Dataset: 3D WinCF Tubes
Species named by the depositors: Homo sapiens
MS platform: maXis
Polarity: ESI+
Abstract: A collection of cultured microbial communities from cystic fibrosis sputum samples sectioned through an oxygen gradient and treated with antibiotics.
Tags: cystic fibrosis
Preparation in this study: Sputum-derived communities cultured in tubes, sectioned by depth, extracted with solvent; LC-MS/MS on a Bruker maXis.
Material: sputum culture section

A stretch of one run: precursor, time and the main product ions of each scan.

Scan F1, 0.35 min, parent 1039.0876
TOP [> 60 %]: 118.086 | HIGH [25–60 %]: 922.006 | MID [5–25 %]: 100.076, 101.057, 102.061, 112.895, 119.090, 190.005, 640.753, 923.005, 924.018 | LOW [≤ 5 %]: 49.033, 77.989, 791.726

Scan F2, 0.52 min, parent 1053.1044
TOP [> 60 %]: 922.005 | HIGH [25–60 %]: 923.008 | MID [5–25 %]: 121.061, 129.052, 132.098, 175.010, 204.062, 920.716, 921.096 | LOW [≤ 5 %]: 190.996, 924.001

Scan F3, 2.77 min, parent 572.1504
TOP [> 60 %]: 152.056 | MID [5–25 %]: 65.945, 81.033, 86.099, 94.010, 102.063, 112.048, 215.137, 265.161, 299.185, 306.171, 320.093, 381.180, 465.158

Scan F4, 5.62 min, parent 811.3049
TOP [> 60 %]: 425.138 | HIGH [25–60 %]: 409.159, 426.137 | MID [5–25 %]: 100.945, 157.016, 230.973, 249.082, 355.246, 387.196, 426.970, 499.142, 521.776, 564.873, 791.043

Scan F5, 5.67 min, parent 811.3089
TOP [> 60 %]: 425.136 | HIGH [25–60 %]: 426.138 | MID [5–25 %]: 168.031, 224.110, 279.073, 344.017, 409.160, 425.198, 425.853, 426.181, 427.135, 548.082, 558.015, 756.431

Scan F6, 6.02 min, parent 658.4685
TOP [> 60 %]: 244.262 | HIGH [25–60 %]: 437.195 | MID [5–25 %]: 242.289, 251.797, 256.016, 259.139, 368.820, 396.082, 402.996, 429.212, 438.188, 447.195, 471.167, 509.032

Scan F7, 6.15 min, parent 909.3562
TOP [> 60 %]: 437.194 | MID [5–25 %]: 438.195, 439.208, 491.130, 495.150, 499.163, 500.169 | LOW [≤ 5 %]: 132.163, 496.151, 497.160

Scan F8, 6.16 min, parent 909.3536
TOP [> 60 %]: 437.192 | HIGH [25–60 %]: 438.194, 499.168 | MID [5–25 %]: 490.141, 491.138, 492.137, 495.150, 497.153, 498.141 | LOW [≤ 5 %]: 150.109, 422.860, 437.287, 439.192, 451.236

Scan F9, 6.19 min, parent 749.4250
TOP [> 60 %]: 437.191 | HIGH [25–60 %]: 438.200 | MID [5–25 %]: 119.085, 135.081, 199.124, 297.242, 335.217, 337.187, 383.022, 439.204, 541.332, 570.068, 571.084, 695.132

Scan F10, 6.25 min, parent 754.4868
TOP [> 60 %]: 437.191 | HIGH [25–60 %]: 438.191 | MID [5–25 %]: 119.089, 140.064, 264.265, 281.139, 311.277, 341.295, 350.980, 414.802, 437.064, 440.187, 452.847, 543.883

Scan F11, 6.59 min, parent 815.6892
TOP [> 60 %]: 184.073 | MID [5–25 %]: 167.058, 170.054, 185.076, 186.077, 208.003, 292.851, 305.177, 306.936, 318.689, 371.154, 436.960, 631.563, 811.672

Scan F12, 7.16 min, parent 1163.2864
TOP [> 60 %]: 242.283 | MID [5–25 %]: 85.111, 243.290, 302.125, 315.182, 365.130, 478.839, 627.204, 699.494, 779.445, 789.517, 811.609, 922.017, 988.029

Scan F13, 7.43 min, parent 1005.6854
TOP [> 60 %]: 524.368 | MID [5–25 %]: 104.102, 104.117, 324.063, 421.218, 424.173, 492.282, 506.389, 524.451, 525.378, 546.350, 547.346, 549.023, 611.281

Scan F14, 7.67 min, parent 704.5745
TOP [> 60 %]: 184.073 | MID [5–25 %]: 66.063, 86.104, 89.055, 133.083, 198.973, 205.101, 254.818, 262.256, 279.261, 339.294, 340.291, 525.092, 564.533

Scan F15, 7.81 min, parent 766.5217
TOP [> 60 %]: 184.072 | HIGH [25–60 %]: 185.081, 467.370, 589.478 | MID [5–25 %]: 164.001, 313.271, 507.406, 508.402, 590.480, 607.486, 608.503, 627.523, 648.576, 763.596

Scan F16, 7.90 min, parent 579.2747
TOP [> 60 %]: 579.273 | MID [5–25 %]: 119.084, 155.967, 176.066, 207.096, 240.233, 331.256, 439.415, 503.379, 536.859, 561.267, 561.307, 574.357, 576.422

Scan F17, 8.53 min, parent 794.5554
TOP [> 60 %]: 184.073 | HIGH [25–60 %]: 339.289, 495.404, 496.396, 535.439, 536.435, 605.552, 606.553, 617.506 | MID [5–25 %]: 185.080, 267.265, 341.309, 495.322, 618.511

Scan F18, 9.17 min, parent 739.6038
TOP [> 60 %]: 184.073, 381.298 | HIGH [25–60 %]: 382.301 | MID [5–25 %]: 124.996, 185.075, 383.307, 537.523, 558.486, 682.479, 683.490, 735.573, 736.557 | LOW [≤ 5 %]: 186.077, 681.504

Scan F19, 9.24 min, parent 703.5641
TOP [> 60 %]: 184.073 | MID [5–25 %]: 126.136, 185.073, 245.076, 280.273, 308.282, 309.295, 339.287, 364.258, 531.529, 563.547, 644.482, 701.546, 701.638

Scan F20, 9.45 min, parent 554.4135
TOP [> 60 %]: 264.269, 411.381 | HIGH [25–60 %]: 252.271, 265.269, 412.384, 516.513, 534.523, 552.397 | MID [5–25 %]: 133.081, 155.007, 380.384, 535.525, 551.381, 551.634

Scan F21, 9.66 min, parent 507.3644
TOP [> 60 %]: 507.363 | MID [5–25 %]: 82.074, 93.070, 111.109, 119.082, 133.085, 137.129, 195.099, 254.247, 271.248, 314.272, 344.781, 350.269, 492.939

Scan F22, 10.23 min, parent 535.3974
TOP [> 60 %]: 282.277 | HIGH [25–60 %]: 281.293, 283.283, 299.303 | MID [5–25 %]: 124.088, 147.018, 186.080, 254.247, 264.270, 285.818, 316.804, 453.790, 532.295, 535.395

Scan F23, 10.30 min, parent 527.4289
TOP [> 60 %]: 527.428 | MID [5–25 %]: 96.926, 117.052, 184.892, 185.985, 220.081, 228.205, 255.177, 283.183, 284.274, 295.172, 327.213, 383.345, 416.360

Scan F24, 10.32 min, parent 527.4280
TOP [> 60 %]: 527.428 | MID [5–25 %]: 137.134, 184.892, 224.953, 283.265, 283.291, 292.297, 329.770, 453.096, 454.129, 493.249, 495.799, 525.247, 525.292

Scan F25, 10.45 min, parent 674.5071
TOP [> 60 %]: 674.513 | HIGH [25–60 %]: 87.042, 95.081, 97.092, 109.074, 118.937, 157.126, 195.078, 239.242, 264.275, 333.209, 564.396, 672.492, 672.631

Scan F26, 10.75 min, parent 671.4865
TOP [> 60 %]: 671.485 | MID [5–25 %]: 87.044, 97.073, 119.084, 152.010, 292.302, 293.217, 333.201, 339.286, 353.267, 385.383, 390.236, 534.421, 669.480

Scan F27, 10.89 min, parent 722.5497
TOP [> 60 %]: 722.555 | HIGH [25–60 %]: 184.073, 666.484 | MID [5–25 %]: 146.983, 158.104, 175.128, 185.075, 542.492, 543.483, 561.509, 603.526, 605.542, 606.380, 627.527

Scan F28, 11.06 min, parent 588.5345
TOP [> 60 %]: 588.537 | MID [5–25 %]: 105.069, 203.096, 265.280, 267.119, 401.899, 485.320, 498.511, 519.263, 532.960, 533.373, 544.698, 582.978, 586.611

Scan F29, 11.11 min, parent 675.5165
TOP [> 60 %]: 675.518 | MID [5–25 %]: 87.046, 94.065, 107.098, 133.084, 178.164, 254.051, 342.306, 367.329, 573.329, 588.543, 619.537, 671.398, 673.501

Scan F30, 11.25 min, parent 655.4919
TOP [> 60 %]: 655.489 | MID [5–25 %]: 105.065, 174.044, 230.020, 264.272, 287.265, 291.197, 317.204, 340.099, 395.170, 499.375, 520.438, 606.612, 653.449

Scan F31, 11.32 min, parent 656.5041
TOP [> 60 %]: 225.076 | HIGH [25–60 %]: 226.079, 656.495 | MID [5–25 %]: 95.050, 153.024, 197.081, 207.063, 207.088, 311.294, 317.205, 339.294, 374.244, 469.220, 589.542

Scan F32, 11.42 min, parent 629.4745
TOP [> 60 %]: 629.476 | HIGH [25–60 %]: 265.193, 317.206, 339.289 | MID [5–25 %]: 112.014, 117.088, 121.064, 133.102, 151.144, 264.313, 311.256, 313.272, 317.250, 355.081

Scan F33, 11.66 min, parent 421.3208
TOP [> 60 %]: 421.323 | MID [5–25 %]: 131.050, 136.077, 149.026, 158.017, 169.076, 195.095, 211.084, 212.092, 216.926, 264.278, 287.117, 305.851, 309.047

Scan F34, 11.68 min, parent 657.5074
TOP [> 60 %]: 657.502 | HIGH [25–60 %]: 601.524 | MID [5–25 %]: 105.069, 123.120, 243.085, 321.249, 339.302, 371.233, 454.366, 469.343, 515.015, 588.463, 599.358, 621.021

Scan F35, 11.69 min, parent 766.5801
TOP [> 60 %]: 184.072, 766.582 | HIGH [25–60 %]: 101.068, 185.077 | MID [5–25 %]: 111.084, 185.097, 226.948, 283.261, 578.518, 625.512, 627.526, 628.542, 633.487, 764.528

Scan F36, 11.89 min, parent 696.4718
TOP [> 60 %]: 623.384 | HIGH [25–60 %]: 455.197, 511.254, 512.265, 567.322, 568.332, 624.391, 694.618 | MID [5–25 %]: 150.148, 157.121, 399.130, 419.226, 631.472, 693.458

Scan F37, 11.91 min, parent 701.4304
TOP [> 60 %]: 645.367 | HIGH [25–60 %]: 184.072, 646.366 | MID [5–25 %]: 569.330, 576.496, 632.493, 647.369 | LOW [≤ 5 %]: 185.078, 223.063, 228.150, 334.008, 339.288, 645.466, 684.591

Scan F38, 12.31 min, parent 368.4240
TOP [> 60 %]: 368.422 | MID [5–25 %]: 101.073, 107.081, 135.000, 136.109, 138.930, 163.064, 193.109, 213.101, 230.146, 281.135, 309.138, 324.322, 325.331

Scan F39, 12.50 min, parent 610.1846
TOP [> 60 %]: 355.070 | HIGH [25–60 %]: 149.044, 221.086, 239.096, 285.007, 299.060, 356.071 | MID [5–25 %]: 266.996, 281.050, 282.053, 286.008, 300.063, 357.070, 400.986

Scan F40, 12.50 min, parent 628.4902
TOP [> 60 %]: 560.499 | HIGH [25–60 %]: 561.512 | MID [5–25 %]: 143.108, 153.122, 165.165, 194.096, 195.100, 239.168, 313.277, 474.538, 533.148, 560.577, 626.318, 626.505

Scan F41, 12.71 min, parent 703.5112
TOP [> 60 %]: 184.073, 703.509 | MID [5–25 %]: 117.093, 125.094, 235.069, 293.161, 339.296, 480.346, 560.498, 581.228, 591.384, 592.379, 592.413, 639.495

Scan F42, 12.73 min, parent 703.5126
TOP [> 60 %]: 184.074, 703.509 | MID [5–25 %]: 104.105, 181.050, 185.079, 190.120, 209.079, 226.087, 253.070, 339.281, 410.441, 479.257, 591.384, 639.514

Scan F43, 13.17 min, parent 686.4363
TOP [> 60 %]: 686.441 | MID [5–25 %]: 87.045, 158.964, 195.805, 200.124, 287.304, 355.234, 369.101, 380.198, 467.320, 575.294, 598.091, 609.401, 618.510
